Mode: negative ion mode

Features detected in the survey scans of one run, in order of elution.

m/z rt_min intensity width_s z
220.945 19.11 4.9e4 16 -
532.773 19.11 4.1e4 7 -
904.601 19.11 3.7e4 8 -
688.707 19.11 3.6e4 5 1
676.698 19.13 7.5e4 7 1
610.725 19.13 4.9e4 7 -
448.791 19.14 3.1e5 11 1
570.730 19.14 1.2e5 8 1
180.952 19.14 7.5e4 20 -
304.870 19.14 6.2e4 14 -
798.637 19.14 6.0e4 8 -
814.610 19.14 4.9e4 8 -
920.576 19.14 4.1e4 6 -
506.755 19.16 3.7e4 9 -
161.958 19.17 1.7e5 25 -
504.757 19.17 1.2e5 11 -
692.672 19.17 7.2e4 8 1
548.747 19.17 4.0e4 12 -
456.777 19.17 4.0e4 7 -
382.819 19.19 3.7e5 12 1
464.765 19.19 2.8e5 12 1
586.704 19.19 1.0e5 9 -
708.645 19.19 5.6e4 9 -
830.583 19.19 5.4e4 6 -
564.722 19.22 5.7e4 14 -
846.561 19.22 4.3e4 12 -
116.955 19.22 4.0e4 8 -
588.702 19.22 3.7e4 10 -
398.793 19.24 3.0e5 21 -
520.731 19.24 9.4e4 13 1
602.678 19.24 9.4e4 15 -
604.676 19.24 4.4e4 17 -
580.696 19.27 7.1e4 30 -
200.942 19.27 5.6e4 23 -
724.618 19.27 5.4e4 12 1
118.964 19.27 5.2e4 28 -
740.592 19.27 4.1e4 26 -
702.637 19.27 3.6e4 16 -
480.738 19.29 2.3e5 31 1
360.798 19.29 1.7e5 20 -
320.844 19.29 1.7e5 20 1
420.801 19.29 5.8e4 21 -
442.783 19.29 4.1e4 16 -
400.791 19.30 8.9e4 17 -
98.949 19.30 4.6e4 17 -
620.652 19.30 4.4e4 28 -
536.704 19.32 7.9e4 30 -
116.955 19.32 5.0e4 16 -
436.775 19.34 9.4e4 18 -
458.757 19.34 7.0e4 22 -
374.774 19.35 3.2e5 22 1
336.818 19.35 3.2e5 17 -
414.767 19.35 2.7e5 28 1
496.712 19.35 2.2e5 27 -
119.002 19.35 1.8e5 26 -
97.984 19.35 1.8e5 25 -
141.974 19.35 1.5e5 25 -
74.968 19.35 1.4e5 28 -
156.914 19.35 1.4e5 23 -
177.932 19.35 1.1e5 22 -
482.736 19.35 9.5e4 25 -
618.654 19.35 7.6e4 30 -
338.816 19.35 7.1e4 22 -
298.862 19.35 6.9e4 17 -
474.731 19.35 5.9e4 21 -
240.858 19.35 4.9e4 20 -
718.611 19.35 4.0e4 26 -
210.882 19.35 4.0e4 22 -
196.927 19.35 3.8e4 25 -
438.773 19.35 3.7e4 18 -
260.906 19.37 6.4e4 12 -
114.980 19.37 5.4e4 23 -
430.741 19.40 1.1e5 22 -
376.772 19.40 1.1e5 23 -
634.627 19.40 6.8e4 23 -
552.678 19.40 5.4e4 23 -
432.739 19.40 4.9e4 23 -
134.048 19.40 4.1e4 45 -
512.686 19.42 1.0e5 20 -
498.710 19.44 9.1e4 26 -
514.684 19.44 4.3e4 20 -
596.670 19.45 7.1e4 24 -
636.626 19.48 4.5e4 19 -
190.036 19.50 4.5e4 48 -
586.704 19.66 4.2e4 14 -
99.009 19.68 4.0e5 20 -
100.986 19.79 3.8e5 9 -
121.030 19.79 2.0e5 23 -
99.009 19.81 4.3e5 12 -
117.929 19.84 2.3e5 14 -
